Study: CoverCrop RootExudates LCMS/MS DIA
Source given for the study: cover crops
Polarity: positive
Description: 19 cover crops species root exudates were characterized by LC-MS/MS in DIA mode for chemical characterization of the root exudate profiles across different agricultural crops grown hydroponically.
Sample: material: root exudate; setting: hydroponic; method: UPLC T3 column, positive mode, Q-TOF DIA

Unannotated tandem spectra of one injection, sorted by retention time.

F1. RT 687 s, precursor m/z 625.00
201.047 Th / 11; 327.141 Th / 13; 403.320 Th / 15; 411.363 Th / 24; 413.324 Th / 40; 425.288 Th / 86; 426.292 Th / 20; 439.267 Th / 100; 440.271 Th / 23; 457.350 Th / 59; 458.355 Th / 15; 501.375 Th / 49; 502.379 Th / 12; 525.350 Th / 45; 525.851 Th / 24; 545.403 Th / 31; 547.363 Th / 12; 589.429 Th / 26

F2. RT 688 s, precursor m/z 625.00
279.094 Th / 8; 403.319 Th / 8; 411.363 Th / 17; 413.324 Th / 24; 425.288 Th / 100; 426.291 Th / 22; 439.268 Th / 54; 440.271 Th / 12; 457.350 Th / 34; 458.354 Th / 8; 501.374 Th / 30; 502.378 Th / 7; 525.350 Th / 31; 525.852 Th / 18; 526.353 Th / 7; 545.403 Th / 18; 547.364 Th / 8; 589.429 Th / 13

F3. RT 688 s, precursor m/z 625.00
201.047 Th / 5; 279.094 Th / 4; 405.310 Th / 5; 411.362 Th / 9; 413.324 Th / 13; 425.288 Th / 100; 426.291 Th / 23; 439.267 Th / 23; 440.271 Th / 5; 457.350 Th / 18; 458.354 Th / 4; 501.373 Th / 16; 525.350 Th / 21; 525.852 Th / 12; 526.351 Th / 4; 545.403 Th / 9; 547.364 Th / 4; 589.429 Th / 7

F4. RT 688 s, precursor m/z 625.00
171.138 Th / 4; 201.047 Th / 3; 279.094 Th / 4; 405.310 Th / 4; 411.363 Th / 5; 413.324 Th / 9; 425.288 Th / 100; 425.497 Th / 3; 426.291 Th / 23; 427.294 Th / 3; 439.268 Th / 9; 457.350 Th / 11; 501.374 Th / 9; 525.350 Th / 15; 525.852 Th / 9; 545.402 Th / 5; 547.364 Th / 3; 589.428 Th / 3

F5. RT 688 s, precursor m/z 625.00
171.138 Th / 4; 405.310 Th / 3; 413.324 Th / 6; 425.288 Th / 100; 425.496 Th / 4; 426.291 Th / 24; 427.294 Th / 3; 439.268 Th / 4; 457.350 Th / 8; 501.374 Th / 6; 525.350 Th / 14; 525.852 Th / 8; 545.402 Th / 4

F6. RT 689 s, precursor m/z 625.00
171.139 Th / 4; 413.324 Th / 6; 425.288 Th / 100; 425.496 Th / 4; 426.291 Th / 24; 427.294 Th / 3; 457.349 Th / 6; 501.374 Th / 5; 525.350 Th / 13; 525.851 Th / 7

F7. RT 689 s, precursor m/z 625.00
171.138 Th / 4; 413.324 Th / 5; 425.288 Th / 100; 425.496 Th / 4; 426.291 Th / 23; 427.295 Th / 3; 457.349 Th / 5; 501.372 Th / 4; 525.350 Th / 13; 525.851 Th / 7

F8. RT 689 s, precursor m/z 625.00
171.138 Th / 4; 413.324 Th / 5; 425.288 Th / 100; 425.496 Th / 4; 426.291 Th / 23; 427.294 Th / 3; 457.349 Th / 6; 501.369 Th / 4; 525.350 Th / 15; 525.852 Th / 8

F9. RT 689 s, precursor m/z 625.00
171.138 Th / 3; 201.047 Th / 3; 279.094 Th / 3; 413.325 Th / 6; 425.288 Th / 100; 425.497 Th / 3; 426.291 Th / 23; 427.294 Th / 3; 457.347 Th / 7; 501.367 Th / 6; 525.350 Th / 20; 525.851 Th / 10; 526.354 Th / 4; 527.392 Th / 3

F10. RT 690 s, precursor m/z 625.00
171.139 Th / 4; 201.047 Th / 5; 279.094 Th / 5; 369.298 Th / 6; 413.325 Th / 8; 425.288 Th / 100; 426.292 Th / 22; 427.294 Th / 4; 429.262 Th / 4; 443.338 Th / 3; 457.346 Th / 11; 501.366 Th / 10; 525.350 Th / 30; 525.852 Th / 16; 526.353 Th / 5; 527.392 Th / 5; 545.401 Th / 3; 620.410 Th / 3

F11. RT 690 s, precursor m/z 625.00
201.046 Th / 7; 279.094 Th / 8; 369.298 Th / 16; 413.324 Th / 14; 425.288 Th / 100; 426.291 Th / 22; 429.262 Th / 5; 443.337 Th / 6; 457.342 Th / 22; 458.345 Th / 6; 501.364 Th / 18; 502.369 Th / 5; 525.350 Th / 50; 525.852 Th / 29; 526.354 Th / 9; 527.391 Th / 8; 545.401 Th / 6; 620.412 Th / 6

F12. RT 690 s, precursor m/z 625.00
201.047 Th / 15; 279.094 Th / 15; 369.298 Th / 38; 413.324 Th / 28; 425.288 Th / 99; 426.292 Th / 22; 443.337 Th / 11; 457.340 Th / 51; 458.344 Th / 12; 501.364 Th / 38; 502.368 Th / 10; 525.350 Th / 100; 525.852 Th / 56; 526.352 Th / 17; 527.392 Th / 15; 545.403 Th / 11; 589.428 Th / 10; 620.408 Th / 9

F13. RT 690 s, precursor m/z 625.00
100.076 Th / 9; 201.047 Th / 16; 279.094 Th / 19; 369.298 Th / 47; 370.301 Th / 11; 413.324 Th / 33; 425.287 Th / 49; 426.292 Th / 11; 443.336 Th / 11; 457.338 Th / 57; 458.340 Th / 15; 501.364 Th / 37; 525.350 Th / 100; 525.851 Th / 53; 526.354 Th / 18; 527.392 Th / 11; 545.401 Th / 12; 589.429 Th / 13

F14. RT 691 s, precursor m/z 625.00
201.047 Th / 15; 279.094 Th / 15; 369.298 Th / 61; 370.301 Th / 13; 413.324 Th / 42; 414.327 Th / 9; 425.288 Th / 24; 443.337 Th / 11; 457.339 Th / 66; 458.341 Th / 16; 501.367 Th / 38; 502.371 Th / 9; 525.350 Th / 100; 525.852 Th / 57; 526.354 Th / 18; 545.401 Th / 16; 589.428 Th / 19; 620.412 Th / 10

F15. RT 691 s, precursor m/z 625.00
98.962 Th / 10; 201.047 Th / 15; 279.094 Th / 18; 369.298 Th / 63; 370.300 Th / 12; 413.324 Th / 55; 414.328 Th / 12; 425.289 Th / 15; 443.335 Th / 10; 457.340 Th / 74; 458.342 Th / 20; 501.370 Th / 37; 502.375 Th / 10; 525.350 Th / 100; 525.852 Th / 55; 526.354 Th / 17; 545.403 Th / 26; 589.429 Th / 29

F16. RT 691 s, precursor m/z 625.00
133.087 Th / 11; 201.047 Th / 19; 279.094 Th / 16; 369.298 Th / 63; 370.302 Th / 11; 413.324 Th / 73; 414.327 Th / 16; 457.342 Th / 85; 458.346 Th / 20; 501.373 Th / 46; 502.377 Th / 12; 525.350 Th / 100; 525.852 Th / 54; 526.354 Th / 18; 545.402 Th / 38; 546.407 Th / 10; 589.429 Th / 42; 590.432 Th / 12

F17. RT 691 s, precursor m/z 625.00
133.087 Th / 12; 201.047 Th / 19; 279.094 Th / 20; 369.298 Th / 57; 381.261 Th / 12; 413.324 Th / 91; 414.328 Th / 20; 457.345 Th / 100; 458.350 Th / 25; 501.376 Th / 63; 502.380 Th / 14; 525.350 Th / 98; 525.852 Th / 53; 526.354 Th / 18; 545.402 Th / 50; 546.407 Th / 15; 589.429 Th / 57; 590.431 Th / 15

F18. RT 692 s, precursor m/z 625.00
201.047 Th / 16; 279.094 Th / 18; 369.298 Th / 40; 381.261 Th / 14; 413.324 Th / 90; 414.328 Th / 21; 457.348 Th / 100; 458.352 Th / 23; 501.376 Th / 69; 502.380 Th / 17; 522.376 Th / 16; 525.351 Th / 85; 525.852 Th / 45; 526.353 Th / 14; 545.403 Th / 61; 546.407 Th / 16; 589.429 Th / 58; 590.433 Th / 17

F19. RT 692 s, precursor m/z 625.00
201.047 Th / 13; 279.094 Th / 15; 369.298 Th / 27; 381.262 Th / 14; 413.324 Th / 84; 414.328 Th / 19; 457.349 Th / 100; 458.353 Th / 25; 501.376 Th / 73; 502.380 Th / 19; 522.377 Th / 23; 525.350 Th / 76; 525.852 Th / 41; 526.354 Th / 14; 545.403 Th / 65; 546.406 Th / 18; 589.429 Th / 56; 590.433 Th / 17

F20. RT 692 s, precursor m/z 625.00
201.047 Th / 14; 279.094 Th / 15; 369.298 Th / 19; 381.263 Th / 13; 413.324 Th / 79; 414.328 Th / 17; 457.350 Th / 100; 458.353 Th / 24; 501.377 Th / 81; 502.380 Th / 21; 522.377 Th / 29; 525.350 Th / 70; 525.851 Th / 39; 526.354 Th / 12; 545.403 Th / 66; 546.407 Th / 19; 589.429 Th / 53; 590.432 Th / 16

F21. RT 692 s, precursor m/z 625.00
201.047 Th / 14; 279.095 Th / 16; 369.298 Th / 14; 381.262 Th / 12; 413.324 Th / 67; 414.327 Th / 14; 457.350 Th / 100; 458.354 Th / 24; 501.376 Th / 86; 502.380 Th / 22; 522.377 Th / 32; 525.350 Th / 72; 525.852 Th / 40; 526.353 Th / 12; 545.403 Th / 66; 546.406 Th / 18; 589.429 Th / 46; 590.433 Th / 14

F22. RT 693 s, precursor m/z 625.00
201.047 Th / 15; 279.094 Th / 16; 369.298 Th / 12; 413.324 Th / 60; 414.329 Th / 14; 443.335 Th / 11; 457.350 Th / 100; 458.354 Th / 23; 501.376 Th / 91; 502.380 Th / 23; 522.377 Th / 34; 525.350 Th / 73; 525.852 Th / 39; 526.353 Th / 12; 545.403 Th / 66; 546.406 Th / 19; 589.429 Th / 41; 590.432 Th / 11

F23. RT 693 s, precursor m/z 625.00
100.076 Th / 11; 201.047 Th / 21; 279.094 Th / 20; 369.297 Th / 13; 413.324 Th / 55; 414.328 Th / 11; 457.350 Th / 100; 458.354 Th / 23; 501.377 Th / 89; 502.380 Th / 21; 522.377 Th / 33; 525.350 Th / 88; 525.852 Th / 48; 526.354 Th / 16; 545.403 Th / 62; 546.407 Th / 16; 589.429 Th / 36; 593.277 Th / 12

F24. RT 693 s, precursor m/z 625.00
98.962 Th / 14; 100.076 Th / 13; 201.047 Th / 22; 279.095 Th / 23; 369.299 Th / 14; 413.324 Th / 44; 443.335 Th / 16; 457.349 Th / 85; 458.354 Th / 19; 501.376 Th / 80; 502.380 Th / 18; 522.377 Th / 26; 525.349 Th / 100; 525.852 Th / 51; 526.354 Th / 16; 545.403 Th / 51; 589.429 Th / 27; 593.276 Th / 35

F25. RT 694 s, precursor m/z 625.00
98.962 Th / 15; 100.076 Th / 15; 201.047 Th / 27; 279.093 Th / 26; 284.295 Th / 15; 413.324 Th / 39; 443.335 Th / 19; 457.349 Th / 68; 501.377 Th / 63; 502.380 Th / 15; 522.377 Th / 17; 525.350 Th / 100; 525.852 Th / 54; 526.355 Th / 17; 545.402 Th / 39; 589.428 Th / 22; 593.276 Th / 68; 594.280 Th / 24

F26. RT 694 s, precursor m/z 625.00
100.076 Th / 14; 124.088 Th / 11; 201.047 Th / 24; 279.094 Th / 25; 284.296 Th / 16; 369.297 Th / 12; 413.323 Th / 27; 443.335 Th / 17; 457.350 Th / 45; 487.363 Th / 11; 501.376 Th / 37; 525.350 Th / 81; 525.852 Th / 46; 526.354 Th / 13; 545.403 Th / 22; 589.429 Th / 13; 593.276 Th / 100; 594.281 Th / 37

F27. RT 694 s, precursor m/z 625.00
98.962 Th / 9; 100.076 Th / 10; 201.047 Th / 18; 279.094 Th / 18; 284.295 Th / 11; 369.297 Th / 8; 413.324 Th / 16; 443.336 Th / 13; 457.350 Th / 25; 487.362 Th / 8; 501.376 Th / 18; 525.350 Th / 54; 525.853 Th / 31; 526.354 Th / 9; 545.404 Th / 11; 593.276 Th / 100; 594.280 Th / 37; 620.410 Th / 8

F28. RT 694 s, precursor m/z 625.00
98.962 Th / 6; 100.076 Th / 8; 201.047 Th / 14; 279.094 Th / 15; 284.295 Th / 9; 369.299 Th / 7; 413.324 Th / 12; 443.336 Th / 9; 457.348 Th / 18; 487.359 Th / 6; 501.377 Th / 12; 525.350 Th / 39; 525.851 Th / 21; 526.353 Th / 7; 545.402 Th / 8; 593.276 Th / 100; 594.279 Th / 37; 595.283 Th / 7

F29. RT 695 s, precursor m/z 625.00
98.962 Th / 7; 100.076 Th / 8; 201.047 Th / 12; 279.094 Th / 13; 284.296 Th / 7; 369.298 Th / 7; 413.324 Th / 11; 443.337 Th / 9; 457.346 Th / 17; 487.363 Th / 6; 501.377 Th / 11; 525.350 Th / 36; 525.851 Th / 18; 526.355 Th / 6; 545.404 Th / 6; 593.276 Th / 100; 594.280 Th / 36; 595.283 Th / 7

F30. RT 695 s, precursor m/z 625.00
98.962 Th / 7; 100.076 Th / 9; 201.047 Th / 15; 279.094 Th / 14; 369.299 Th / 7; 413.324 Th / 13; 443.337 Th / 11; 457.345 Th / 16; 487.364 Th / 7; 488.313 Th / 6; 501.375 Th / 9; 525.350 Th / 35; 525.852 Th / 18; 545.406 Th / 6; 566.624 Th / 7; 593.277 Th / 100; 594.280 Th / 35; 595.285 Th / 7

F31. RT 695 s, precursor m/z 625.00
98.962 Th / 9; 100.076 Th / 11; 201.047 Th / 18; 279.094 Th / 20; 369.298 Th / 8; 413.324 Th / 13; 443.335 Th / 12; 457.344 Th / 20; 487.363 Th / 8; 488.314 Th / 8; 501.376 Th / 10; 509.345 Th / 7; 525.350 Th / 37; 525.853 Th / 20; 545.403 Th / 8; 566.624 Th / 12; 593.276 Th / 100; 594.279 Th / 38

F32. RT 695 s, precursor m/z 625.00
98.961 Th / 11; 100.076 Th / 13; 201.047 Th / 24; 279.094 Th / 25; 369.298 Th / 11; 413.323 Th / 17; 443.335 Th / 17; 457.345 Th / 25; 487.361 Th / 11; 501.376 Th / 13; 525.350 Th / 42; 525.851 Th / 22; 566.624 Th / 18; 593.277 Th / 100; 594.280 Th / 34; 607.301 Th / 14; 612.557 Th / 10; 620.409 Th / 10

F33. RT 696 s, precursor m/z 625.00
98.962 Th / 17; 100.076 Th / 19; 201.047 Th / 31; 279.094 Th / 34; 413.324 Th / 25; 443.336 Th / 26; 457.344 Th / 35; 461.360 Th / 16; 487.363 Th / 15; 501.377 Th / 20; 525.350 Th / 51; 525.852 Th / 25; 545.405 Th / 16; 566.623 Th / 33; 593.277 Th / 100; 594.280 Th / 35; 607.301 Th / 32; 612.557 Th / 17

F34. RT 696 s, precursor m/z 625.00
98.962 Th / 30; 100.076 Th / 29; 201.046 Th / 44; 279.094 Th / 47; 413.323 Th / 35; 443.335 Th / 46; 457.346 Th / 53; 461.360 Th / 28; 466.535 Th / 33; 501.377 Th / 29; 525.351 Th / 64; 525.851 Th / 33; 545.274 Th / 36; 566.624 Th / 54; 593.277 Th / 100; 594.280 Th / 33; 607.300 Th / 63; 612.559 Th / 29

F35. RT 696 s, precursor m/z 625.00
98.962 Th / 45; 100.076 Th / 42; 201.047 Th / 66; 279.094 Th / 72; 282.222 Th / 68; 413.323 Th / 56; 443.335 Th / 67; 457.346 Th / 63; 461.360 Th / 43; 466.535 Th / 76; 487.362 Th / 37; 501.374 Th / 42; 525.348 Th / 77; 545.274 Th / 100; 566.623 Th / 68; 593.276 Th / 94; 607.298 Th / 96; 612.556 Th / 38

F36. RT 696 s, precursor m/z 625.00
98.962 Th / 29; 100.076 Th / 28; 201.047 Th / 54; 279.095 Th / 59; 282.222 Th / 72; 405.345 Th / 27; 413.324 Th / 38; 443.336 Th / 61; 457.348 Th / 43; 461.361 Th / 33; 466.536 Th / 79; 501.377 Th / 28; 525.350 Th / 47; 545.274 Th / 100; 545.406 Th / 25; 566.625 Th / 47; 593.278 Th / 49; 607.300 Th / 64

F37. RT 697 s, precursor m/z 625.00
98.962 Th / 26; 100.076 Th / 27; 134.097 Th / 28; 201.047 Th / 50; 279.094 Th / 49; 282.222 Th / 81; 301.076 Th / 26; 413.324 Th / 31; 443.334 Th / 53; 457.349 Th / 35; 461.360 Th / 27; 466.535 Th / 73; 467.539 Th / 25; 525.350 Th / 36; 545.274 Th / 100; 566.625 Th / 34; 593.278 Th / 35; 607.299 Th / 33

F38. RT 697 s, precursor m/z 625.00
98.963 Th / 25; 100.076 Th / 25; 134.096 Th / 28; 201.046 Th / 42; 279.095 Th / 50; 282.222 Th / 81; 284.296 Th / 26; 301.076 Th / 24; 405.342 Th / 31; 413.323 Th / 31; 443.335 Th / 51; 457.349 Th / 36; 461.360 Th / 25; 466.535 Th / 73; 525.350 Th / 25; 545.274 Th / 100; 566.623 Th / 28; 593.278 Th / 26

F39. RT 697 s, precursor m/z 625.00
100.076 Th / 26; 134.098 Th / 30; 201.047 Th / 50; 279.094 Th / 50; 282.222 Th / 71; 284.295 Th / 32; 301.077 Th / 25; 405.341 Th / 33; 413.324 Th / 30; 427.316 Th / 33; 443.336 Th / 56; 457.351 Th / 38; 461.360 Th / 37; 466.535 Th / 65; 501.375 Th / 25; 525.350 Th / 27; 545.274 Th / 100; 566.625 Th / 30

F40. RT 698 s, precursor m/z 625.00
100.077 Th / 34; 201.047 Th / 64; 279.094 Th / 62; 282.222 Th / 67; 284.296 Th / 31; 301.077 Th / 29; 405.340 Th / 53; 413.324 Th / 35; 427.316 Th / 46; 443.338 Th / 68; 457.350 Th / 40; 461.360 Th / 55; 466.535 Th / 62; 487.363 Th / 30; 525.349 Th / 34; 537.342 Th / 32; 545.274 Th / 100; 566.624 Th / 29

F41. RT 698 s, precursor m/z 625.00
98.962 Th / 42; 100.076 Th / 49; 201.047 Th / 79; 279.094 Th / 87; 282.223 Th / 64; 405.339 Th / 70; 413.324 Th / 50; 427.317 Th / 57; 443.336 Th / 91; 457.352 Th / 70; 461.361 Th / 90; 466.536 Th / 68; 487.364 Th / 44; 501.378 Th / 41; 537.341 Th / 66; 545.274 Th / 100; 566.624 Th / 42; 620.411 Th / 48

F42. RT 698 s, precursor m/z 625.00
98.962 Th / 46; 100.077 Th / 57; 201.048 Th / 100; 279.094 Th / 87; 301.076 Th / 40; 405.339 Th / 66; 413.325 Th / 47; 427.316 Th / 47; 443.338 Th / 92; 457.351 Th / 64; 461.362 Th / 97; 466.537 Th / 48; 487.363 Th / 43; 501.378 Th / 41; 525.350 Th / 45; 537.342 Th / 62; 545.275 Th / 64; 620.411 Th / 56

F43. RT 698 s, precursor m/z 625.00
98.962 Th / 47; 100.076 Th / 54; 124.088 Th / 39; 201.047 Th / 92; 279.094 Th / 100; 405.337 Th / 53; 413.325 Th / 51; 443.339 Th / 88; 457.350 Th / 62; 461.360 Th / 87; 487.361 Th / 46; 501.376 Th / 37; 525.350 Th / 41; 537.342 Th / 63; 540.536 Th / 39; 545.277 Th / 41; 598.398 Th / 44; 620.411 Th / 62

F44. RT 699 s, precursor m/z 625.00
98.962 Th / 41; 100.076 Th / 54; 124.087 Th / 39; 201.047 Th / 100; 279.093 Th / 92; 405.338 Th / 47; 413.325 Th / 45; 443.338 Th / 84; 457.349 Th / 55; 461.361 Th / 83; 501.377 Th / 43; 525.349 Th / 40; 537.342 Th / 52; 566.624 Th / 35; 598.399 Th / 45; 603.446 Th / 36; 620.410 Th / 66; 620.912 Th / 36

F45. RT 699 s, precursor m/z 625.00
98.962 Th / 40; 100.076 Th / 59; 201.047 Th / 100; 279.094 Th / 88; 405.338 Th / 35; 413.324 Th / 44; 443.338 Th / 87; 457.350 Th / 64; 461.361 Th / 76; 487.362 Th / 41; 509.346 Th / 40; 525.352 Th / 36; 537.341 Th / 41; 545.409 Th / 35; 598.398 Th / 61; 603.446 Th / 37; 620.413 Th / 79; 620.913 Th / 45

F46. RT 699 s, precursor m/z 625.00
98.962 Th / 40; 100.076 Th / 51; 124.088 Th / 34; 201.047 Th / 89; 279.095 Th / 100; 413.327 Th / 44; 443.337 Th / 70; 457.350 Th / 49; 461.361 Th / 53; 487.361 Th / 44; 501.378 Th / 39; 509.346 Th / 37; 598.398 Th / 49; 598.900 Th / 34; 603.450 Th / 31; 620.410 Th / 63; 620.911 Th / 38; 621.413 Th / 31

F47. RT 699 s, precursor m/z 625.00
98.961 Th / 34; 100.076 Th / 52; 124.087 Th / 34; 201.047 Th / 100; 279.095 Th / 98; 301.077 Th / 36; 413.325 Th / 41; 443.336 Th / 59; 457.351 Th / 54; 461.361 Th / 44; 487.360 Th / 39; 509.344 Th / 38; 525.351 Th / 32; 564.608 Th / 38; 598.397 Th / 52; 603.444 Th / 33; 620.412 Th / 66; 620.913 Th / 36

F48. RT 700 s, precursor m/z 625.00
98.963 Th / 49; 100.076 Th / 59; 124.087 Th / 35; 201.047 Th / 94; 279.095 Th / 100; 413.326 Th / 41; 443.337 Th / 61; 457.351 Th / 60; 461.360 Th / 37; 487.361 Th / 40; 501.377 Th / 32; 564.609 Th / 52; 598.397 Th / 67; 598.897 Th / 36; 607.303 Th / 34; 620.411 Th / 69; 620.912 Th / 41; 621.411 Th / 34

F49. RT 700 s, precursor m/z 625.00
98.962 Th / 49; 100.076 Th / 57; 124.087 Th / 40; 201.047 Th / 100; 279.094 Th / 98; 413.324 Th / 41; 443.336 Th / 65; 457.350 Th / 58; 487.361 Th / 46; 501.376 Th / 35; 564.608 Th / 72; 598.399 Th / 67; 598.898 Th / 43; 603.444 Th / 36; 607.301 Th / 48; 620.411 Th / 73; 620.912 Th / 43; 621.412 Th / 39

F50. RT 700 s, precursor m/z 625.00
98.962 Th / 45; 100.076 Th / 56; 124.088 Th / 41; 201.047 Th / 93; 279.094 Th / 100; 413.324 Th / 44; 443.336 Th / 57; 457.350 Th / 56; 487.362 Th / 43; 501.379 Th / 33; 531.391 Th / 33; 564.609 Th / 74; 566.623 Th / 34; 598.397 Th / 72; 598.899 Th / 43; 607.302 Th / 46; 620.411 Th / 72; 620.913 Th / 43

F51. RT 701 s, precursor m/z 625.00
98.962 Th / 34; 100.076 Th / 40; 124.087 Th / 29; 201.047 Th / 95; 279.094 Th / 100; 301.075 Th / 30; 413.324 Th / 29; 443.335 Th / 43; 457.349 Th / 38; 487.361 Th / 31; 501.378 Th / 27; 531.387 Th / 22; 564.609 Th / 49; 598.397 Th / 59; 598.900 Th / 39; 603.445 Th / 34; 620.411 Th / 50; 620.911 Th / 22

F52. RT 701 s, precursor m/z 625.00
98.962 Th / 43; 100.076 Th / 58; 124.087 Th / 35; 201.047 Th / 100; 279.095 Th / 98; 301.077 Th / 30; 413.324 Th / 36; 443.336 Th / 53; 457.351 Th / 47; 487.361 Th / 40; 501.375 Th / 32; 564.608 Th / 54; 576.385 Th / 32; 598.397 Th / 72; 598.899 Th / 52; 603.443 Th / 42; 620.410 Th / 53; 620.912 Th / 33

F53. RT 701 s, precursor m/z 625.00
98.962 Th / 41; 100.076 Th / 52; 124.087 Th / 36; 201.047 Th / 100; 279.094 Th / 99; 413.323 Th / 38; 443.335 Th / 55; 457.351 Th / 48; 487.362 Th / 36; 501.377 Th / 34; 509.346 Th / 42; 564.609 Th / 51; 576.384 Th / 35; 598.396 Th / 75; 598.899 Th / 44; 603.443 Th / 47; 620.411 Th / 49; 620.913 Th / 33

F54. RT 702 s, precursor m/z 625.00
98.962 Th / 45; 100.076 Th / 66; 124.087 Th / 38; 201.047 Th / 100; 279.094 Th / 100; 413.324 Th / 35; 427.211 Th / 35; 443.337 Th / 56; 457.350 Th / 51; 487.361 Th / 41; 509.345 Th / 68; 559.419 Th / 34; 564.610 Th / 44; 576.386 Th / 42; 598.397 Th / 81; 598.899 Th / 49; 603.443 Th / 44; 620.411 Th / 47

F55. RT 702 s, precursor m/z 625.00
98.962 Th / 41; 100.076 Th / 57; 124.087 Th / 35; 201.047 Th / 97; 279.094 Th / 99; 308.296 Th / 34; 413.324 Th / 39; 427.211 Th / 36; 443.335 Th / 49; 457.351 Th / 51; 487.363 Th / 42; 509.345 Th / 100; 564.611 Th / 45; 576.385 Th / 45; 598.397 Th / 70; 598.900 Th / 43; 603.445 Th / 46; 620.410 Th / 40

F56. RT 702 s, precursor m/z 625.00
98.962 Th / 31; 100.076 Th / 39; 201.047 Th / 64; 279.094 Th / 76; 308.295 Th / 65; 425.300 Th / 35; 427.212 Th / 33; 443.334 Th / 37; 457.350 Th / 35; 487.361 Th / 32; 509.345 Th / 100; 510.347 Th / 33; 559.420 Th / 31; 576.385 Th / 36; 598.397 Th / 53; 598.900 Th / 35; 603.443 Th / 34; 620.411 Th / 32

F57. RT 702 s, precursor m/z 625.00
98.962 Th / 22; 100.076 Th / 32; 201.047 Th / 58; 279.094 Th / 65; 308.295 Th / 100; 309.298 Th / 23; 425.301 Th / 30; 427.212 Th / 27; 443.336 Th / 30; 457.350 Th / 24; 487.361 Th / 23; 509.345 Th / 88; 510.347 Th / 24; 559.417 Th / 26; 576.386 Th / 35; 598.397 Th / 36; 598.899 Th / 25; 603.442 Th / 24

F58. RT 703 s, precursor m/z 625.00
98.962 Th / 14; 100.076 Th / 19; 201.048 Th / 37; 279.094 Th / 32; 308.295 Th / 100; 309.299 Th / 20; 425.302 Th / 21; 427.212 Th / 15; 443.335 Th / 16; 457.350 Th / 16; 487.364 Th / 13; 509.346 Th / 46; 510.349 Th / 13; 576.386 Th / 23; 598.397 Th / 22; 598.899 Th / 13; 603.443 Th / 13; 620.410 Th / 13

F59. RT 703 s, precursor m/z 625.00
98.962 Th / 10; 100.076 Th / 13; 124.088 Th / 9; 201.047 Th / 24; 279.094 Th / 23; 308.296 Th / 100; 309.299 Th / 20; 425.301 Th / 12; 427.211 Th / 12; 443.335 Th / 11; 457.350 Th / 11; 487.361 Th / 9; 509.345 Th / 24; 554.371 Th / 11; 559.419 Th / 10; 576.385 Th / 16; 576.886 Th / 9; 598.397 Th / 12

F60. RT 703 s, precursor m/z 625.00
98.962 Th / 8; 100.076 Th / 10; 201.047 Th / 21; 279.093 Th / 21; 308.296 Th / 100; 309.299 Th / 20; 425.302 Th / 9; 427.211 Th / 10; 443.334 Th / 9; 457.350 Th / 9; 487.362 Th / 7; 501.377 Th / 7; 509.346 Th / 16; 554.372 Th / 10; 559.420 Th / 10; 576.386 Th / 15; 576.886 Th / 7; 598.397 Th / 11
